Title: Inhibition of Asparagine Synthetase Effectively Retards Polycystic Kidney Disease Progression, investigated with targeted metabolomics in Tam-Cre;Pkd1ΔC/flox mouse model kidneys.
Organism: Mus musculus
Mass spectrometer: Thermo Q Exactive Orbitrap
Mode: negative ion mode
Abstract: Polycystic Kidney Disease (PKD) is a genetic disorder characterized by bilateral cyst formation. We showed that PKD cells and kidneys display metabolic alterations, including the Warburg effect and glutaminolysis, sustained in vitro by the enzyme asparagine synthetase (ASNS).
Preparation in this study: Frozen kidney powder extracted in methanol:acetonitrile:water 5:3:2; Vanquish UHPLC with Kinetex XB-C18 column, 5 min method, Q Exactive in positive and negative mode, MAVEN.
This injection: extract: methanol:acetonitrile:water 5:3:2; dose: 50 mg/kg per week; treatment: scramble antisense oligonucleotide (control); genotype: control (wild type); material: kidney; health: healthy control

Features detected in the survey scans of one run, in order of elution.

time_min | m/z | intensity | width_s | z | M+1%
2.06 | 421.148 | 8.1e4 | 15 | - | -
2.06 | 225.150 | 6.2e4 | 6 | - | -
2.07 | 229.181 | 3.5e5 | 2 | - | -
2.07 | 409.263 | 1.0e5 | 2 | - | -
2.07 | 295.155 | 8.2e4 | 1 | - | -
2.07 | 297.244 | 6.4e4 | 11 | - | -
2.07 | 819.596 | 2.9e5 | 14 | - | -
2.07 | 229.144 | 8.0e4 | 5 | - | -
2.08 | 841.579 | 3.9e5 | 19 | - | -
2.08 | 215.165 | 2.5e5 | 2 | - | -
2.08 | 832.599 | 1.7e5 | 12 | - | -
2.08 | 608.319 | 1.2e5 | 2 | - | -
2.08 | 462.257 | 1.1e5 | 1 | - | -
2.08 | 437.267 | 9.2e4 | 1 | - | -
2.08 | 315.218 | 8.3e4 | 2 | - | -
2.08 | 785.517 | 7.6e4 | 10 | - | -
2.08 | 155.071 | 5.7e4 | 2 | - | -
2.08 | 480.310 | 7.5e5 | 2 | 1 | 26
2.08 | 530.302 | 5.6e5 | 3 | 1 | 26
2.08 | 299.186 | 2.7e5 | 2 | - | -
2.08 | 473.403 | 1.9e5 | 2 | - | -
2.08 | 237.150 | 1.9e5 | 1 | - | -
2.08 | 375.277 | 1.3e5 | 9 | - | -
2.08 | 389.292 | 1.3e5 | 5 | - | -
2.08 | 227.202 | 1.1e5 | 6 | - | -
2.08 | 449.312 | 1.1e5 | 2 | - | -
2.08 | 641.090 | 9.8e4 | 11 | - | -
2.08 | 638.440 | 9.3e4 | 2 | - | -
2.08 | 185.155 | 9.2e4 | 7 | - | -
2.08 | 281.176 | 9.0e4 | 3 | - | -
2.08 | 871.625 | 7.3e4 | 5 | - | -
2.09 | 80.917 | 5.0e5 | 2 | - | -
2.09 | 286.202 | 1.0e5 | 1 | - | -
2.09 | 377.254 | 8.9e4 | 2 | - | -
2.09 | 166.051 | 8.7e4 | 3 | - | -
2.09 | 481.302 | 7.9e4 | 3 | - | -
2.09 | 598.372 | 6.8e4 | 3 | - | -
2.09 | 293.176 | 4.0e5 | 2 | 1 | 28
2.09 | 271.192 | 3.9e5 | 2 | - | -
2.09 | 557.321 | 2.1e5 | 3 | - | -
2.09 | 285.065 | 1.4e5 | 1 | - | -
2.09 | 463.289 | 9.9e4 | 2 | - | -
2.09 | 838.560 | 8.6e4 | 14 | - | -
2.09 | 358.126 | 6.7e4 | 3 | - | -
2.10 | 366.222 | 7.0e5 | 4 | - | -
2.10 | 224.028 | 3.8e5 | 1 | - | -
2.10 | 773.534 | 2.5e5 | 8 | - | -
2.10 | 585.328 | 2.0e5 | 2 | 1 | 34
2.10 | 159.066 | 5.8e4 | 6 | - | -
2.10 | 869.610 | 1.3e5 | 20 | - | -
2.10 | 892.607 | 9.2e4 | 19 | - | -
2.10 | 97.328 | 7.1e4 | 4 | - | -
2.10 | 584.357 | 6.1e4 | 2 | - | -
2.11 | 864.576 | 3.8e5 | 17 | 1 | 56
2.11 | 283.191 | 2.6e5 | 2 | - | -
2.11 | 843.595 | 2.5e5 | 19 | - | -
2.11 | 357.228 | 1.4e5 | 3 | - | -
2.11 | 211.127 | 1.3e5 | 9 | - | -
2.11 | 477.304 | 1.3e5 | 1 | - | -
2.11 | 426.188 | 1.1e5 | 3 | - | -
2.11 | 790.560 | 8.7e4 | 17 | - | -
2.11 | 93.824 | 7.7e4 | 5 | - | -
2.11 | 259.137 | 2.8e5 | 2 | - | -
2.11 | 245.121 | 1.4e5 | 2 | - | -
2.11 | 311.117 | 1.4e5 | 14 | - | -
2.11 | 305.176 | 1.3e5 | 3 | - | -
2.11 | 774.537 | 1.1e5 | 7 | - | -
2.11 | 361.011 | 5.7e4 | 9 | - | -
2.11 | 255.160 | 5.7e4 | 2 | - | -
2.11 | 193.123 | 3.4e5 | 2 | - | -
2.11 | 395.244 | 1.4e5 | 2 | - | -
2.12 | 251.060 | 1.3e5 | 2 | - | -
2.12 | 358.242 | 2.6e5 | 2 | 1 | 27
2.12 | 624.352 | 1.5e5 | 4 | 1 | 33
2.12 | 315.197 | 1.1e5 | 1 | - | -
2.12 | 329.092 | 7.2e4 | 1 | - | -
2.12 | 422.266 | 5.7e4 | 5 | - | -
2.13 | 357.123 | 4.4e5 | 14 | - | -
2.13 | 638.368 | 2.3e5 | 4 | - | -
2.13 | 195.139 | 1.4e5 | 1 | - | -
2.13 | 180.067 | 1.1e5 | 2 | - | -
2.13 | 287.186 | 8.2e4 | 1 | - | -
2.13 | 459.260 | 6.2e4 | 2 | - | -
2.13 | 285.171 | 5.9e4 | 2 | - | -
2.13 | 223.134 | 3.1e5 | 2 | - | -
2.13 | 341.233 | 1.3e5 | 3 | - | -
2.13 | 261.985 | 6.3e4 | 11 | - | -
2.13 | 373.223 | 6.3e4 | 6 | - | -
2.14 | 243.197 | 7.5e5 | 2 | 1 | 16
2.14 | 83.025 | 6.3e5 | 1 | - | -
2.14 | 508.341 | 1.6e5 | 3 | 1 | 33
2.14 | 585.352 | 9.3e4 | 4 | - | -
2.14 | 313.202 | 7.9e4 | 4 | - | -
2.14 | 167.144 | 7.6e4 | 3 | - | -
2.14 | 319.177 | 5.8e4 | 9 | - | -
2.14 | 429.180 | 7.5e5 | 17 | 1 | 14
2.14 | 227.165 | 7.2e5 | 2 | 1 | 16
2.14 | 640.292 | 5.1e5 | 4 | 1 | 43
2.14 | 383.175 | 4.0e5 | 13 | - | -
2.14 | 371.138 | 3.7e5 | 8 | - | -
